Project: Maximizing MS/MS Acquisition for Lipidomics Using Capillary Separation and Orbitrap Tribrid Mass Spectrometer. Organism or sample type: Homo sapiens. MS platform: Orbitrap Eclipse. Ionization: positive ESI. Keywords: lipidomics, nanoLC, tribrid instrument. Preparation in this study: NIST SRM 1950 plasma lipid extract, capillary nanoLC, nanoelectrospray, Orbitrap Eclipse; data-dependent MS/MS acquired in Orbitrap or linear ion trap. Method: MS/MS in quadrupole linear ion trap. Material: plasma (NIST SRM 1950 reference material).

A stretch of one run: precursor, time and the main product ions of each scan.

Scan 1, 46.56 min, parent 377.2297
# Ion m/z,rel. int.
88.1200,38
98.9830,25
102.1020,1000
104.9451,59
120.9020,38
129.0351,21
132.8550,20
161.0800,37
166.9750,21
178.8770,32
185.0861,74
186.8481,24
206.0210,20
220.0060,23
254.9631,36
262.8270,33
272.2180,31
289.0080,21
300.7251,45
308.3470,26
314.7900,26
315.3511,31
321.0370,43
335.0010,43
336.1841,177
360.2210,54

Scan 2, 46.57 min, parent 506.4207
# Ion m/z,rel. int.
73.9980,29
88.0671,1000
102.0330,78
111.0430,24
214.9640,22
270.0640,26
385.1551,37
428.7660,25
429.2930,31
435.2891,22
447.1740,37
460.1861,21
488.3730,23

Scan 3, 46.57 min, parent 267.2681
# Ion m/z,rel. int.
54.9690,108
57.0391,1000
68.9621,149
71.0601,175
81.0790,181
83.0431,111
95.0740,246
97.1220,208
98.9420,195
107.0790,97
109.1000,314
110.9210,88
119.0621,111
121.0181,118
123.1550,199
133.1790,135
135.0271,92
137.1001,118
147.0450,93
149.0670,172
151.0171,179
163.1310,92
165.0520,96
169.0370,99
193.2140,74
207.2581,92
210.9590,86
249.1570,230

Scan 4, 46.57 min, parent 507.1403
# Ion m/z,rel. int.
88.0730,188
89.0680,79
102.1180,137
104.1210,119
122.9900,798
123.9820,240
262.1020,62
311.2290,88
334.8100,73
352.6631,95
354.0780,58
356.0600,57
361.4281,69
381.2780,213
381.8600,1000
382.9810,63
387.0710,70
399.2310,58
400.8320,91
411.9730,166
418.2400,94
423.9510,399
429.4590,59
434.2460,84
448.0290,113
454.9561,90
465.6880,81
466.1611,179

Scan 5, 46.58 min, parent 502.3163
# Ion m/z,rel. int.
60.0621,21
74.0130,103
88.1050,1000
102.1190,73
119.0851,76
120.9740,24
284.8941,20
308.1930,32
415.0031,25
485.2840,24

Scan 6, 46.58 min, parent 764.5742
# Ion m/z,rel. int.
86.0830,66
88.0311,38
93.0870,22
102.0821,159
103.1211,73
128.1081,22
146.9840,24
183.9991,1000
423.4280,23
568.3310,40
625.3550,53
679.5010,28
707.5440,38

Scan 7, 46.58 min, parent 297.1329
# Ion m/z,rel. int.
54.8981,205
56.9491,217
69.0780,139
71.0610,109
73.0040,278
75.0090,62
78.9480,56
81.1040,147
82.8971,53
85.0740,64
91.1240,192
93.0270,61
121.0170,29
135.0630,46
208.9840,38
224.8561,192
225.1820,215
225.9901,178
226.9480,1000
229.1740,104
230.9231,30
237.1140,40
265.0891,36
279.3230,31
280.9111,80
281.3390,37
282.8971,169
297.1360,309

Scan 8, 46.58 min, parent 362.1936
# Ion m/z,rel. int.
57.0140,132
71.0570,243
85.0940,142
88.0580,1000
90.9200,161
95.1081,241
101.9331,595
111.1101,152
122.9451,213
141.1240,163
166.1030,138
179.9621,131
180.9091,286
207.0060,149
220.1471,174
250.2070,256
275.1700,131
285.0341,178
287.0861,169
299.1560,133
302.0601,249
305.0840,270
306.1611,176
316.1861,396
320.0820,299
334.0740,389
344.9620,185
345.3430,143

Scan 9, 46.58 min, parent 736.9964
# Ion m/z,rel. int.
73.9881,310
75.0791,132
103.1090,131
384.9590,123
398.7200,160
399.8490,187
413.9181,116
426.8920,627
443.0090,156
468.7250,379
469.4191,116
483.9901,343
496.8500,132
510.8430,439
511.3300,198
524.8571,131
526.0020,483
538.1870,123
552.9430,1000
554.3900,187
555.8180,118
557.8670,438
569.6070,136
616.6370,143
619.8630,469
622.4180,118
658.8571,683
659.2390,358

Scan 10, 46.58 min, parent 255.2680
# Ion m/z,rel. int.
54.9140,251
56.9900,1000
69.0180,777
70.9820,438
81.1111,253
82.9540,499
84.9601,392
88.0600,302
95.0201,461
97.0491,516
98.9201,172
105.1330,297
107.0101,305
114.0020,482
123.1100,226
135.0290,464
142.0990,474
149.0850,225
150.9740,176
159.1050,186
170.9811,230
173.0050,349
181.1740,276
182.9211,173
194.9771,464
198.9200,316
219.0391,172
236.9420,174

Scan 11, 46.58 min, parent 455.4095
# Ion m/z,rel. int.
56.9510,47
73.8850,66
88.0531,45
95.0570,57
101.1360,50
110.9000,95
149.0870,75
167.2170,52
173.1680,65
184.0081,139
185.0741,99
202.9421,45
212.9780,149
231.0910,1000
323.2380,51
335.1510,61
348.7240,44
355.9300,56
356.7340,40
371.8420,170
385.2641,68
385.9610,122
393.1860,47
409.1760,62
413.3080,54
414.0150,40
437.0630,136
437.4320,98

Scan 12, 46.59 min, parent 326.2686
# Ion m/z,rel. int.
57.0341,146
58.9961,386
69.0581,29
71.0070,91
83.0190,28
84.0611,31
85.0960,59
88.0130,205
89.0070,89
95.0250,50
98.0580,31
98.9520,24
102.1180,42
116.0990,37
117.0130,64
120.9560,77
142.0930,50
165.1070,27
175.0731,29
182.1540,23
183.0961,75
197.9750,42
242.0320,1000
266.1081,44
283.7531,22
284.1360,80
291.0521,23
308.1911,32

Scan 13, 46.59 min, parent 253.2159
# Ion m/z,rel. int.
54.9121,193
56.9840,803
68.9880,353
71.0510,172
81.0300,387
83.0430,296
85.0860,168
95.1250,428
97.0620,382
98.9670,984
109.1410,321
119.0770,177
123.0470,234
133.0471,157
137.1821,200
141.0160,890
147.0021,170
149.1600,155
150.9730,182
155.0140,147
159.0231,191
169.1380,238
179.1010,550
197.0480,1000
211.1151,186
228.9530,616
235.2390,194
235.8441,143

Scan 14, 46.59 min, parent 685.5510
# Ion m/z,rel. int.
72.9761,159
91.0130,98
148.8781,78
150.1170,52
167.1000,153
183.8911,169
220.9660,114
225.0371,71
225.9790,98
239.0641,157
239.9111,154
272.1750,61
285.1860,59
286.0210,52
342.1011,136
355.0700,231
356.0750,169
358.8860,457
359.8020,211
360.1870,272
414.8900,76
428.8410,96
429.1870,263
430.0800,390
430.4540,74
552.4050,64
570.5250,1000
685.5411,822

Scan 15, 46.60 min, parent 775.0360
# Ion m/z,rel. int.
102.0770,56
314.3290,732
315.3030,1000
356.0650,63
383.8800,256
398.7930,163
399.9050,99
424.7430,130
425.7480,365
439.7711,61
440.9510,126
441.8290,99
467.8530,386
482.0000,54
482.9301,229
483.8021,58
509.9200,595
513.8370,179
524.7661,61
525.9031,108
540.8630,68
541.7620,232
542.1110,151
563.8290,191
578.0220,289
591.0551,107
604.9770,198
714.9811,367

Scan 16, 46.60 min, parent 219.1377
# Ion m/z,rel. int.
44.9111,137
54.9530,116
55.9660,30
58.9791,29
69.0171,41
70.0630,33
83.0860,57
84.0590,64
93.9941,25
100.0930,1000
101.0461,65
111.0650,163
112.0400,174
129.0240,41
130.1490,32
133.9780,23
146.9780,27
154.8110,36
155.1200,49
156.0440,256
160.0971,60
172.8470,42
173.8570,74
174.1830,76
176.0840,32
183.0970,31
190.1770,47
200.1310,33

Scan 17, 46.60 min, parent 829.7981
# Ion m/z,rel. int.
81.0170,31
135.0020,29
184.0580,134
185.1140,25
225.1931,33
272.3260,49
299.0720,32
523.5180,365
570.5730,1000
646.7360,38
770.4720,25

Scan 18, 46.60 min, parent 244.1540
# Ion m/z,rel. int.
55.0090,879
56.9070,32
69.0380,21
70.9951,20
72.9601,277
83.0070,1000
97.0171,36
100.0670,23
111.9010,76
114.0370,29
129.9891,23
132.1631,24
141.0171,40
157.8550,22
159.9510,103
161.8080,20
180.2090,45
188.1050,47
198.0070,21
215.9850,87
226.0920,53
227.1551,23

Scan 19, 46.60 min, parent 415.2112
# Ion m/z,rel. int.
57.0300,39
71.0470,51
73.0431,64
74.0850,113
91.0071,54
92.0931,34
102.0610,178
111.0061,57
119.0650,1000
120.0350,352
123.0930,61
129.0590,83
134.9850,30
147.0060,33
202.1520,43
216.0941,29
246.1710,29
255.2040,25
273.0611,24
285.3260,24
310.0170,28
325.8690,25
344.8321,93
345.9200,153
358.0481,34
367.2540,25
398.3360,35
399.1141,27

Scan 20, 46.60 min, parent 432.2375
# Ion m/z,rel. int.
73.0350,63
74.0560,114
85.0320,31
88.9881,59
91.0201,43
96.9790,39
98.9411,84
102.0980,124
104.8690,36
107.1020,59
110.9730,46
119.0431,1000
129.0070,75
133.1291,75
134.9940,327
152.0690,34
164.7930,40
167.0030,50
168.0491,33
211.1110,32
281.0821,62
345.8051,31
355.1370,29
361.0900,30
361.6840,31
362.1360,107
362.7040,39
415.3581,36

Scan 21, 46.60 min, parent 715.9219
# Ion m/z,rel. int.
356.8980,214
383.2730,80
384.7550,881
398.9360,67
400.0440,73
425.7470,72
426.2941,136
426.7920,920
442.0120,188
442.6571,79
468.9470,744
482.8370,88
483.7090,141
484.0291,83
510.8311,1000
511.7810,82
514.7911,440
516.0220,91
521.8450,133
536.8530,145
542.9081,362
563.9421,217
564.8160,189
578.5181,84
578.8870,605
591.8860,214
606.0521,385
715.9200,93

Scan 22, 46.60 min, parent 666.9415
# Ion m/z,rel. int.
71.0010,24
80.9830,25
95.1050,37
97.0291,24
121.1301,48
123.0210,25
133.0850,29
135.1301,96
147.1420,109
149.0940,57
161.0130,128
163.1180,23
175.0280,65
203.2320,42
215.0120,29
219.2520,39
243.2141,64
257.1281,26
259.1820,45
287.2100,23
368.9971,43
369.4091,1000
369.9231,34
431.7470,46
500.9120,48
515.9860,23
542.9370,86
625.0470,69

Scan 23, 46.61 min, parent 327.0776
# Ion m/z,rel. int.
56.9090,56
67.0981,20
69.0160,20
70.9760,21
72.9710,96
85.0821,22
88.0840,75
88.9751,23
90.9950,92
98.9961,165
102.0910,53
111.1390,77
122.9821,26
153.1190,36
167.1281,21
169.1710,45
173.0601,20
221.1040,1000
222.1810,44
225.0920,318
226.9470,68
230.1341,21
234.0560,40
238.0560,23
239.0500,861
250.9130,33
282.3130,22
310.0760,42

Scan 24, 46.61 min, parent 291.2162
# Ion m/z,rel. int.
56.9330,671
58.8890,180
69.0570,194
80.9930,124
83.0861,82
85.1070,154
97.0031,94
105.0190,243
109.0140,107
121.0490,1000
123.0730,159
124.9591,90
133.1220,143
135.0230,101
149.0611,118
150.9910,112
175.1071,92
177.1431,95
179.1900,128
193.0571,103
197.0511,569
212.9471,123
215.0201,96
219.0200,83
221.1161,90
231.1311,185
249.1731,114
272.9360,144

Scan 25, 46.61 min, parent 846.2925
# Ion m/z,rel. int.
167.0051,264
184.0810,297
221.1010,352
225.0031,638
238.9951,1000
294.9250,383
295.2881,156
298.6770,181
299.0200,274
299.3300,145
355.0771,103
369.1490,158
384.4271,162
402.4380,92
509.8810,103
510.7750,180
549.5240,205
550.0681,157
575.4860,375
577.4401,178
579.0181,139
639.1130,112
645.5010,129
668.7050,166
698.1930,112
762.1160,104
805.9170,93
810.5940,102

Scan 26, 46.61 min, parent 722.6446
# Ion m/z,rel. int.
73.9871,1000
84.8810,55
135.1560,119
146.9010,177
177.9190,56
184.0941,112
186.0140,58
196.1150,72
279.0680,55
284.1561,64
309.1270,103
325.8650,49
384.8720,68
386.8550,73
417.3340,54
436.4810,71
447.4760,68
466.9370,76
485.2760,61
503.6120,55
551.3550,162
554.8610,61
576.3710,123
598.5010,270
599.3160,61
607.2940,105
663.2990,118
686.7701,53

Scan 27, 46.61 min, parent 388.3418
# Ion m/z,rel. int.
57.0010,136
70.9720,169
72.9090,146
73.9490,103
88.9571,47
90.9340,72
101.0701,273
102.0491,88
111.0950,810
129.1050,1000
147.0101,771
148.9060,35
150.0761,34
166.9940,56
222.0731,58
225.7790,59
226.1130,39
227.0020,129
228.1310,88
241.1580,70
259.0160,44
284.9761,184
299.2060,36
301.7810,43
341.9020,35
355.0511,227
370.3851,43
371.1950,52

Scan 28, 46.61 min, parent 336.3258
# Ion m/z,rel. int.
54.9190,164
57.0281,328
59.9480,146
68.9870,371
80.9650,421
82.9490,289
85.0730,412
88.0470,475
89.0701,621
101.9890,293
121.1200,212
122.1480,166
123.0350,212
149.0690,519
149.8530,334
151.0141,528
163.0770,154
173.1740,158
179.0931,161
190.9070,140
209.1270,143
231.1310,150
238.1590,152
247.8510,176
278.3260,253
301.1671,178
318.2270,160
319.1550,1000

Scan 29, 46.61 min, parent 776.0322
# Ion m/z,rel. int.
315.3231,88
356.7630,149
384.7550,476
399.7780,111
426.8361,455
441.7090,167
467.7190,87
468.8531,503
483.8670,168
484.6771,85
495.9030,123
510.3361,64
510.9500,1000
511.6600,67
514.8781,391
515.6990,64
525.8890,122
526.8521,220
542.9650,542
552.9850,142
563.9371,99
564.5071,76
564.9150,113
578.9540,458
591.9680,114
606.1301,319
715.9410,370
716.5970,86

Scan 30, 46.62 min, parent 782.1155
# Ion m/z,rel. int.
86.0560,56
88.0880,177
124.9950,28
184.0690,1000
525.9170,73
552.9310,123
584.9790,69
599.4180,28

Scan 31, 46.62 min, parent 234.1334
# Ion m/z,rel. int.
42.9381,85
55.0131,148
56.9890,65
58.9511,49
70.9330,66
80.9780,54
83.1011,97
84.9930,35
89.0340,45
93.0930,54
97.1130,74
99.0041,118
99.9131,38
101.0470,163
111.0191,643
122.0560,55
127.1100,99
129.1580,65
147.0210,163
155.0660,761
160.0891,60
173.0110,863
177.8740,53
178.8650,36
199.0930,125
205.9140,40
216.1011,39
217.1800,1000

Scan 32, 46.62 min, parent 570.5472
# Ion m/z,rel. int.
66.9371,228
69.0191,532
71.0320,1000
72.9910,110
74.1050,217
76.0580,99
81.0830,593
81.9341,100
83.0000,545
85.0710,558
88.0820,125
93.0270,226
96.1190,254
97.0970,208
101.1020,114
102.1350,246
107.0181,169
109.0880,473
111.0790,194
114.9921,132
117.0890,102
121.0121,280
123.1070,339
133.0281,398
172.1461,93
224.9920,94
254.1241,234
272.3130,689

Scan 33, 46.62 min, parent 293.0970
# Ion m/z,rel. int.
55.0420,30
56.9990,85
58.9431,105
69.0231,62
70.9540,48
81.0030,44
83.0650,36
85.1140,32
95.0590,71
97.0911,33
101.1111,1000
102.1160,24
107.1141,54
111.0750,34
121.0171,50
123.0711,808
126.9801,41
149.0040,206
152.8950,39
165.0440,24
191.1091,60
193.0930,59
197.0431,144
209.1401,37
224.9271,44
232.9720,34
237.1150,85
275.3311,65

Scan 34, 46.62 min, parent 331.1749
# Ion m/z,rel. int.
54.8941,116
56.9690,108
68.9420,60
70.9401,92
73.0050,56
82.9931,71
85.1050,37
88.0870,41
89.0801,39
92.0340,51
95.1271,62
99.0191,1000
107.8951,47
123.1360,34
133.0801,58
147.0771,42
149.0671,68
149.9870,55
163.0370,33
175.0280,33
176.9190,55
228.9610,245
241.9741,44
268.0421,36
270.7880,39
271.1671,217
285.2981,57
313.1851,94

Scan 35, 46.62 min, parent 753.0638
# Ion m/z,rel. int.
124.9250,45
183.9771,1000
252.1720,42
384.6590,52
385.0161,29
386.3630,21
394.6790,37
424.7450,23
425.1140,28
425.7670,46
426.7660,163
430.7830,21
467.7870,31
469.1300,23
487.4750,27
508.8280,22
510.7040,47
511.0690,31
517.2340,33
523.1860,25
527.4890,20
543.1821,38
552.9850,50
584.8950,65
632.8350,110
711.1280,21

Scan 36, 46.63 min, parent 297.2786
# Ion m/z,rel. int.
54.9160,250
57.0461,335
58.8870,58
69.0471,194
71.0100,90
72.9480,270
74.9760,91
81.0501,167
83.0491,160
85.0480,100
91.0880,241
91.9570,51
93.0341,129
95.0670,108
97.0680,121
109.0790,51
111.0560,93
121.0350,98
123.1530,75
225.1000,466
225.9400,99
226.2580,112
227.0060,1000
228.9821,154
237.1080,51
279.2971,70
280.9901,188
283.0710,183

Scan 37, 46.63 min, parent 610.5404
# Ion m/z,rel. int.
73.0440,182
88.1060,55
91.0461,99
95.0680,82
102.1350,76
149.0130,132
166.8730,90
183.9501,35
221.1000,200
239.0851,116
284.9490,390
298.9281,119
311.3661,59
312.1790,44
313.2310,160
337.3101,93
339.1250,103
345.0760,45
355.0440,1000
384.9590,38
415.0110,72
415.4680,45
418.9940,127
489.1891,39
510.9410,60
529.6771,37
554.2160,33
575.3760,239

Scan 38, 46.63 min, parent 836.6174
# Ion m/z,rel. int.
86.0801,52
111.1390,36
125.1070,35
135.0530,31
149.1711,22
184.0840,1000
184.9850,239
240.1880,28
536.3110,45
550.3290,26
564.4370,80
577.6080,45
578.0010,22
578.4680,22
587.2480,25
594.7890,24
599.6340,31
654.6650,313
777.6460,32
778.7620,208
823.4750,22

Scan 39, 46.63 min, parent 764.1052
# Ion m/z,rel. int.
88.0630,270
102.1421,1000
145.8720,75
184.0231,99
287.2780,43
357.3231,48
361.0641,49
423.4170,37
440.8351,39
454.8780,45
464.3501,45
468.8061,50
469.6691,53
486.8000,34
496.2461,49
496.9101,53
511.9351,41
525.5970,41
536.7350,34
538.9131,61
594.1870,39
620.6520,37
620.9750,109
623.0651,44
623.8710,68
630.8060,35
685.2870,52
722.2380,59

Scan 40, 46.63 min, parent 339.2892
# Ion m/z,rel. int.
54.9250,415
56.9890,846
57.8920,213
67.0381,198
69.0611,738
69.9860,191
71.0270,457
81.1160,533
83.0841,821
84.0480,349
85.0201,276
86.0840,262
93.0451,234
95.0430,629
97.1291,1000
109.1241,346
111.0581,428
114.0940,306
121.1420,220
125.0700,337
126.1331,216
135.1400,347
149.0150,281
150.0261,235
163.0280,204
283.1910,513
304.2830,393
322.2821,623

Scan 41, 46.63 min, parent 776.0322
# Ion m/z,rel. int.
386.9250,300
401.7570,227
428.7540,729
444.0070,141
470.0510,155
470.8860,618
485.8370,315
498.0081,135
511.9550,219
512.8441,1000
515.6940,127
516.7610,600
517.8951,132
527.8980,149
528.8910,175
539.9800,158
544.8751,719
551.5231,131
555.0490,254
566.6851,122
567.0750,133
580.8630,405
593.8070,127
594.1530,202
607.9691,526
612.6380,123
717.2260,119
718.0601,743

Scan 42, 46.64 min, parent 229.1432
# Ion m/z,rel. int.
54.9790,63
57.0021,36
68.9960,158
73.1051,33
83.0711,39
88.0220,75
100.1070,1000
105.0480,29
108.0490,35
114.0830,105
115.0640,68
142.1230,27
150.9800,27

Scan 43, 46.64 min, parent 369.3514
# Ion m/z,rel. int.
55.0041,63
56.9781,208
70.9840,283
73.0151,317
81.1111,24
83.0071,62
90.9690,225
95.1180,23
101.0831,473
111.0510,917
129.0690,1000
136.1620,31
147.0121,471
148.0620,23
149.0950,135
150.0990,33
150.9960,54
167.0051,99
168.9840,45
268.9821,88
282.9200,48
284.9930,503
298.9290,67
299.2610,27
301.0270,147
355.0980,209
357.3071,28
357.8030,346

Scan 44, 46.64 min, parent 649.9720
# Ion m/z,rel. int.
184.1420,150
202.0230,120
356.9730,209
372.7550,114
381.9320,290
385.9160,142
396.6550,152
399.9530,139
400.3020,247
413.7401,156
423.9340,260
438.5390,158
448.8841,139
456.7100,113
465.8580,401
480.3941,112
480.8790,154
481.8470,127
483.9900,149
497.8981,154
507.8790,192
508.2821,380
522.9130,893
525.7940,111
526.1871,219
540.8040,154
550.0410,1000
581.9971,298

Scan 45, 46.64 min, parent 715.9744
# Ion m/z,rel. int.
356.7780,403
383.8140,113
384.7520,916
399.6660,194
400.0150,104
400.7310,210
425.8231,114
426.8401,1000
441.0320,74
441.7500,502
468.4160,83
468.8940,759
483.7190,228
484.0800,126
493.7401,96
495.8860,78
510.8661,995
514.9351,345
515.7830,87
521.6530,96
522.0030,89
536.8660,107
542.9060,395
563.9130,234
564.9481,181
578.9930,753
591.9230,249
605.9741,479

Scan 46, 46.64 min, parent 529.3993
# Ion m/z,rel. int.
59.9860,41
86.1110,73
88.1221,65
103.1261,621
145.0550,35
184.0361,1000
284.1450,30
284.7340,22
346.3230,27
511.3221,193

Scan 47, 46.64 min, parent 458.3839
# Ion m/z,rel. int.
57.0280,113
74.0460,302
82.9480,61
85.0550,129
87.9861,461
89.0630,88
102.0280,275
109.0161,216
121.0700,63
127.0901,1000
132.9510,69
141.8380,63
152.8901,158
177.1421,90
181.0200,354
185.1771,157
199.0611,221
202.7781,66
203.1390,637
285.0440,102
308.0680,408
315.2951,113
330.0970,82
358.7640,155
398.2050,109
402.2081,130
431.7501,104
440.2340,86

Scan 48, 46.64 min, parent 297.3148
# Ion m/z,rel. int.
54.9300,740
56.9780,271
68.9340,143
71.0281,156
73.1040,242
79.0110,89
81.0530,375
85.0121,83
91.0950,177
93.0391,79
95.0490,55
97.0520,144
99.0690,56
107.0800,55
111.1291,90
121.0800,90
133.0680,76
138.9840,81
180.9510,51
225.0611,389
225.9801,141
227.0511,1000
228.8130,57
229.1430,118
255.1831,52
279.2340,99
281.0010,134
282.9991,87

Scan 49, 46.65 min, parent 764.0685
# Ion m/z,rel. int.
88.1160,440
90.9930,59
102.1271,1000
184.1110,45
301.0680,37
362.0580,35
374.2590,37
412.8340,40
426.7640,58
442.8410,44
454.8241,56
486.3100,45
496.1360,39
496.4810,43
496.9620,56
498.9310,38
510.9261,35
511.9521,52
525.8221,70
528.8840,43
535.9521,90
537.8940,55
538.8790,101
552.9470,66
591.8690,36
620.8640,152
667.9581,35
719.6880,57

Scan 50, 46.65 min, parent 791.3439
# Ion m/z,rel. int.
184.0381,192
313.9790,20
314.3170,607
314.9540,41
315.3751,1000
315.9530,34
733.4880,26
775.3780,392

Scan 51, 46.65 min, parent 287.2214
# Ion m/z,rel. int.
57.0120,223
69.0710,1000
71.0680,153
81.0940,330
95.0760,351
97.0421,193
99.0400,888
105.0360,264
107.0681,184
108.9930,288
111.1490,742
123.0310,364
124.9161,160
133.1060,138
147.0040,233
149.1400,201
160.9760,391
162.9730,294
172.9530,157
175.1130,227
189.1900,150
213.0940,194
224.9630,153
227.1200,276
245.0610,127
259.1340,183
269.1541,436
270.9541,140
